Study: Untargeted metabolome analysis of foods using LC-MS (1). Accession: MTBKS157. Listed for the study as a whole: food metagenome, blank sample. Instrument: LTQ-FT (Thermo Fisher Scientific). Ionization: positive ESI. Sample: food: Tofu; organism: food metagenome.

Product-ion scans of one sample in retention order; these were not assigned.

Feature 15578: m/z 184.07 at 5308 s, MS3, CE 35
* 59.8529 15
* 85.9666 100
* 124.8754 30
* 166.1326 3

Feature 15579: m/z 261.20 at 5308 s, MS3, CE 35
* 80.7958 3
* 99.1515 5
* 117.0523 7
* 173.1008 22
* 177.2488 4
* 187.2422 6
* 217.3387 7
* 219.5301 6
* 228.4447 7
* 233.2246 5
* 243.1186 100

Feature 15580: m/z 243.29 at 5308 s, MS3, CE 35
* 82.9532 8
* 97.2411 6
* 119.0668 17
* 132.9265 28
* 135.3344 10
* 145.1077 18
* 147.1581 12
* 159.2318 29
* 161.1825 63
* 163.1168 14
* 173.0825 29
* 187.1102 100
* 201.1446 44
* 207.5558 17
* 215.1631 79

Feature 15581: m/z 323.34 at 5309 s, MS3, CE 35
* 96.9122 3
* 108.8785 6
* 120.9928 5
* 135.2363 3
* 145.0633 4
* 151.1451 9
* 152.0026 11
* 155.2185 11
* 157.1221 4
* 163.0552 4
* 165.0355 19
* 167.3328 8
* 168.9690 22
* 171.0562 4
* 183.0682 43
* 191.2660 8
* 193.4213 13
* 197.0919 21
* 199.2194 3
* 207.0861 4
* 209.3029 6
* 210.7355 8
* 225.3895 5
* 229.3630 3
* 245.3157 33
* 247.2086 12
* 249.3365 3
* 253.0073 4
* 265.3525 18
* 277.3695 17
* 285.3108 11
* 287.2603 14
* 295.2668 18
* 304.2023 7
* 305.2192 100
* 307.2071 9

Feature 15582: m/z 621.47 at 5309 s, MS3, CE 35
* 235.2467 58
* 292.4556 47
* 309.6408 20
* 335.1161 29
* 353.1782 100
* 354.2656 25
* 391.5079 24
* 409.4480 76
* 507.6786 28
* 521.1941 52
* 603.5922 53

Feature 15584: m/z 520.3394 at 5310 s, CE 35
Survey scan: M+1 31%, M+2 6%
* 184.0963 16
* 502.4133 100

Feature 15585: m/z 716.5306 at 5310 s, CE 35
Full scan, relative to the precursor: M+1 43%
* 378.1579 32
* 437.8555 12
* 504.3448 40
* 505.4914 30
* 545.0895 10
* 621.1727 30
* 661.9429 25
* 698.2294 100

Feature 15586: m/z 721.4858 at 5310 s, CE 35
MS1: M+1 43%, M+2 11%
* 276.9995 3
* 337.2597 5
* 353.3792 50
* 391.2690 41
* 409.4230 86
* 410.2708 6
* 464.7189 4
* 481.4701 6
* 493.7653 11
* 563.7088 31
* 607.4412 77
* 609.4617 3
* 610.0712 18
* 621.5334 100
* 622.5516 15
* 633.6610 8
* 637.7411 13
* 685.7554 3
* 703.5734 19

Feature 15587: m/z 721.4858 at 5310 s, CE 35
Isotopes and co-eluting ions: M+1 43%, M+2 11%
* 335.2949 66
* 336.2433 16
* 353.2585 76
* 354.3134 23
* 391.2504 59
* 392.2857 40
* 409.3419 77
* 410.3748 11
* 440.0875 2
* 529.9498 2
* 563.4921 23
* 564.6893 11
* 565.3063 2
* 580.6069 5
* 581.5427 5
* 583.7844 7
* 590.6876 2
* 595.7342 22
* 607.5372 30
* 608.4449 39
* 615.4048 4
* 621.6104 100
* 622.5828 37
* 623.2834 11
* 634.5110 9
* 686.4731 3
* 699.4503 2
* 703.4554 15
* 704.5289 7

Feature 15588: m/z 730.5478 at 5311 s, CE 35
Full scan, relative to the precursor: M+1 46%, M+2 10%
* 269.2883 3
* 341.0815 3
* 351.4179 9
* 405.0668 2
* 407.0880 3
* 423.3495 62
* 445.2499 15
* 458.4249 5
* 463.3159 20
* 473.5432 12
* 487.3454 3
* 493.5842 2
* 505.3094 20
* 527.4351 3
* 537.5301 3
* 545.4717 100
* 563.4384 15
* 607.3415 6
* 627.5518 14
* 628.2082 4
* 631.5511 5
* 645.5875 18
* 663.2628 11
* 681.6580 8
* 694.1234 4
* 712.4118 3
* 713.0681 3

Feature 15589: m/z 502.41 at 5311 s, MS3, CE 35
* 180.9698 4
* 263.0745 2
* 307.4752 3
* 442.7643 13
* 443.4045 100

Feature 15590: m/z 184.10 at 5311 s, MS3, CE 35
* 59.9872 21
* 85.9622 100
* 124.9705 42
* 166.2461 7
